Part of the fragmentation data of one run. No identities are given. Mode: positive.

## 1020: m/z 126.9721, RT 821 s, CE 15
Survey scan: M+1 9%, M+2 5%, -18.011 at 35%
120.2930;100

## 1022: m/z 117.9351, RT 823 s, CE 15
100.6550;100,
101.5400;61,
102.2688;61,
103.1614;61,
107.6434;55,
114.5827;54,
111.9541;51

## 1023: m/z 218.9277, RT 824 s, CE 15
133.9138;100,
179.0135;97,
122.9148;91,
192.8996;85,
162.0538;71,
115.0515;62,
136.9277;58,
135.8662;56,
120.9540;53,
116.9515;50,
165.0670;49,
117.0558;47,
163.0375;47,
172.8618;47

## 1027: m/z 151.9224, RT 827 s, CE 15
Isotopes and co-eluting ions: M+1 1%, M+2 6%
113.9652;100,
114.4002;19,
114.9654;18,
142.8700;17

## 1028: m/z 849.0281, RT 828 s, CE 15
395.7687;100,
646.6476;23,
681.5372;16,
367.0126;12,
681.6000;11,
770.6708;10,
772.8987;10,
562.6362;9,
725.6009;9,
740.6246;9,
350.1429;8,
104.0513;7,
653.6134;7,
771.6771;7

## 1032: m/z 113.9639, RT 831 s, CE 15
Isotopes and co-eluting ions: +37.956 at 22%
109.9123;100,
102.4964;89,
111.6229;75,
100.1215;47,
109.6826;42

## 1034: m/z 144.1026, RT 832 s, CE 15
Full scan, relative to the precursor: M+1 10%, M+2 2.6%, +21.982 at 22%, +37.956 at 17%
136.8802;100,
103.9562;77,
144.0996;64

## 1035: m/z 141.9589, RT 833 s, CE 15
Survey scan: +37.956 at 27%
102.0132;100,
114.0456;96

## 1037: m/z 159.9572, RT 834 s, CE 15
111.8571;100,
134.8233;59,
157.9485;49,
145.8931;41,
115.0534;24,
127.0045;21,
108.0790;20

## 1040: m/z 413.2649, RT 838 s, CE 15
311.8374;100,
282.3334;90,
339.8339;83,
264.8528;76,
313.8211;74,
314.8138;61,
253.8636;56,
315.8489;56,
171.8634;54,
259.8639;54,
267.8519;54,
336.8756;54,
323.9022;51,
314.7740;46

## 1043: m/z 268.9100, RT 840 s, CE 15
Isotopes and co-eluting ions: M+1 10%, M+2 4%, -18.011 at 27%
132.9051;100,
150.9191;81,
192.8720;49,
180.9516;36,
192.8667;36,
186.8804;33,
156.8903;31,
167.9142;31,
176.9171;29,
168.9135;26,
228.2355;24,
220.8324;23,
177.9009;22,
136.8701;21

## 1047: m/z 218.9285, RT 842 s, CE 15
136.9316;100,
207.1062;93,
159.9568;89,
118.9206;86,
171.9615;79,
194.8076;73,
157.0518;59,
165.9345;59,
203.9886;58,
115.9638;45,
166.1950;45,
183.0444;45,
140.0267;44,
164.0542;42

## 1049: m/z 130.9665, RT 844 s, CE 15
104.2509;100

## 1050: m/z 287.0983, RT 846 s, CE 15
209.8727;100,
227.8835;76,
246.8955;62,
209.8682;54,
210.8723;51,
167.9209;50,
228.8889;48,
212.8739;44,
245.8937;44,
110.9042;38,
206.8340;38,
192.8693;36,
182.9343;30,
144.8681;29

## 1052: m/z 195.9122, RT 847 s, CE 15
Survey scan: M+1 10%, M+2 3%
113.9634;100,
159.0937;86,
161.1490;71,
164.1319;71,
176.2181;67,
132.8776;55,
154.1684;48,
176.1244;48,
146.0621;47,
109.0574;45,
112.8459;45,
138.0683;45,
186.0474;45,
116.9766;42

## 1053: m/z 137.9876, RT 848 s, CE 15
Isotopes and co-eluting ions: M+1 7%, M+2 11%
125.1279;100

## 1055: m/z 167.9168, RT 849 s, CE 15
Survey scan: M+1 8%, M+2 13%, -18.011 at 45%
126.9704;100

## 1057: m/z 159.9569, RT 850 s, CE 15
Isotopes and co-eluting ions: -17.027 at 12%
103.8520;100,
145.1001;59,
155.9931;58,
150.0270;49,
157.8277;44,
155.1293;42,
146.0595;25,
149.1622;24

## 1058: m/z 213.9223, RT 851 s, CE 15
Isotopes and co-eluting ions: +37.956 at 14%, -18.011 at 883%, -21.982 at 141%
164.9918;100,
107.0284;36,
100.9327;32,
121.0099;27,
133.9138;27,
171.1479;25,
194.9082;23,
101.9419;22,
134.9113;22,
121.9373;21,
184.0532;21,
182.1250;15

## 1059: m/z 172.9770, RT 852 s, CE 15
134.8918;100

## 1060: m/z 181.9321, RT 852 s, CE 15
110.1068;100

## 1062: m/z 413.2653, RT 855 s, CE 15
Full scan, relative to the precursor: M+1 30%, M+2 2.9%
413.2619;100,
248.8298;95,
235.0599;84,
357.8425;84,
311.8304;82,
257.8424;79,
282.8179;74,
293.8272;74,
329.8858;68,
370.8266;68,
263.8687;63,
326.7638;63,
337.7657;63,
354.7606;63

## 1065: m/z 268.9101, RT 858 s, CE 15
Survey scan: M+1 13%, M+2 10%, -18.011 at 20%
149.9070;100,
228.8955;66,
192.9101;43,
230.8826;39,
137.9860;38,
257.2491;34,
164.9405;32,
168.9250;32,
154.0336;29,
159.9014;29,
166.9313;29,
213.0399;29,
148.9221;26,
230.8760;26

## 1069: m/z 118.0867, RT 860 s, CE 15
105.2429;100,
109.8094;100

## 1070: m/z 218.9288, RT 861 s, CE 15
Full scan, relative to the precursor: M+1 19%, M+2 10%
118.9218;100,
136.9321;91,
163.9545;78,
141.9231;68,
142.1875;49,
164.0688;32,
128.0585;28,
133.9088;24,
188.8069;22

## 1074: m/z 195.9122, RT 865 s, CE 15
118.9892;100,
136.9322;96,
152.9780;57,
180.7869;50,
180.8046;50,
107.0397;46,
122.0416;46,
109.0439;45,
117.9431;43,
136.1106;43,
186.8595;41,
116.9293;38,
120.0507;34,
131.1406;34

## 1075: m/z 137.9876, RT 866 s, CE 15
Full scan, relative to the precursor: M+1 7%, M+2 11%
104.3868;100,
103.0083;89

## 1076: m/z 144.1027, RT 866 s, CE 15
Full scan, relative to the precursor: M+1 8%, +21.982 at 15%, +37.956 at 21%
144.1031;100,
143.9291;23

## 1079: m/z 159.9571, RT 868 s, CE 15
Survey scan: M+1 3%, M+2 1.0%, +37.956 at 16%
118.0012;100,
133.0427;78,
148.1137;56,
157.8514;56,
149.9801;51,
157.8970;49,
154.9665;42,
119.9582;38,
113.0986;33,
115.1053;33,
122.8434;31

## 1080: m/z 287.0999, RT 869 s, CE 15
209.8700;100,
229.8704;64,
189.8755;52,
114.9607;42,
228.8829;41,
195.9960;38,
186.9092;33,
212.8728;31,
252.8984;31,
132.9052;28,
150.9189;27,
129.9054;24,
187.9937;24,
209.8798;22

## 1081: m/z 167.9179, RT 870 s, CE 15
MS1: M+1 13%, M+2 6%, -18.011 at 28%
116.9314;100,
118.6895;50

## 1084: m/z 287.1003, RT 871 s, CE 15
209.8719;100,
209.8762;81,
224.7455;52,
227.8854;46,
167.8841;43,
156.0448;39,
104.0822;30,
222.7726;29,
229.8731;26,
149.9069;25,
112.0520;22,
201.0052;22,
234.8958;21,
287.1043;21

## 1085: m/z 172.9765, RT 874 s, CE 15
120.9390;100

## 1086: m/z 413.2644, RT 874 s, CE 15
350.3018;100,
244.0479;59,
282.8048;49,
251.9857;45,
124.0077;43,
283.8435;34,
314.8402;34,
250.8263;32,
282.8137;32,
293.8299;28,
233.8535;27,
323.7677;24,
357.8344;24,
398.8033;23

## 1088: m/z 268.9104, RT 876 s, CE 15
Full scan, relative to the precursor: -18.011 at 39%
132.9011;100,
185.2341;95,
183.9327;87,
213.9534;81,
229.1953;81,
119.8646;79,
145.0818;77,
135.9809;75,
180.0607;73,
199.9340;73,
142.9436;71,
207.0763;66,
216.1320;64,
210.8844;62

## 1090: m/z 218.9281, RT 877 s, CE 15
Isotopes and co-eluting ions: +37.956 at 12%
178.0479;100,
134.1010;96,
136.9300;85,
126.9725;56,
134.9192;54,
150.9144;52,
187.0616;48,
217.0882;46,
122.9157;35,
116.9483;33,
129.9036;31,
133.9104;31,
143.0753;31

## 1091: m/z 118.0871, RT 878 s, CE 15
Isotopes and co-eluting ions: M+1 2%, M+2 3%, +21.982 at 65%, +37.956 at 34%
109.8354;100

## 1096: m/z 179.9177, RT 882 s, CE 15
114.9662;100,
136.1182;83

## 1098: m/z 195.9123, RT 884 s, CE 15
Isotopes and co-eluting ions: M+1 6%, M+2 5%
163.1713;100,
169.1323;80,
111.9372;74,
119.1119;69,
118.9211;66,
154.9388;63,
156.9721;60,
136.0479;51,
114.9912;40

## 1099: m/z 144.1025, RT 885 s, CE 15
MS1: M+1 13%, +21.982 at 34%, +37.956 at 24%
144.1048;100,
124.1952;16

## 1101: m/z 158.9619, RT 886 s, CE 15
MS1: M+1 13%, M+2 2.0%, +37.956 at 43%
114.9577;100,
130.0650;62

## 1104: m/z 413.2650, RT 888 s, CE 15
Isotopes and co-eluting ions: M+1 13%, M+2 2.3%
174.8995;100,
413.2647;85,
292.7906;74,
267.8067;69,
337.8306;57,
249.8332;54,
323.9682;48,
264.8043;46,
324.8421;43,
293.8311;38,
310.8565;37,
409.9945;34,
295.0862;32,
304.8113;32

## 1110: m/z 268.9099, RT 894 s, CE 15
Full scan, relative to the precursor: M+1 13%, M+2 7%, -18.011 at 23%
210.8777;100,
220.0146;95,
188.9015;93,
200.8913;63,
194.9281;61,
191.8028;53,
202.1478;49,
202.8538;46,
263.8357;46,
111.0034;44,
231.9764;44,
117.8885;44,
166.9334;42,
148.1271;41

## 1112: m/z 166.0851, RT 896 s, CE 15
104.8815;100,
106.4377;73,
128.0600;58,
140.1060;58

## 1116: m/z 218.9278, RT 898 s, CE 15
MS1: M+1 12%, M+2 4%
115.0567;100,
132.9544;65,
148.9138;59,
118.9206;50,
141.0113;43,
100.9313;40,
135.0443;36,
174.0544;29,
136.9303;27,
166.9724;26

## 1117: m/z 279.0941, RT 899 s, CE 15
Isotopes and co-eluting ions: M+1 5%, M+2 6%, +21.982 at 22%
171.0364;100,
183.0355;61,
109.0206;50,
111.8872;44,
158.9014;43,
196.8537;35,
153.0698;33,
168.8281;33,
226.1898;27,
201.0492;27,
192.9067;24,
128.0610;23,
133.9117;18,
135.9826;18

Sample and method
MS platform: Waters SYNAPT G2-S
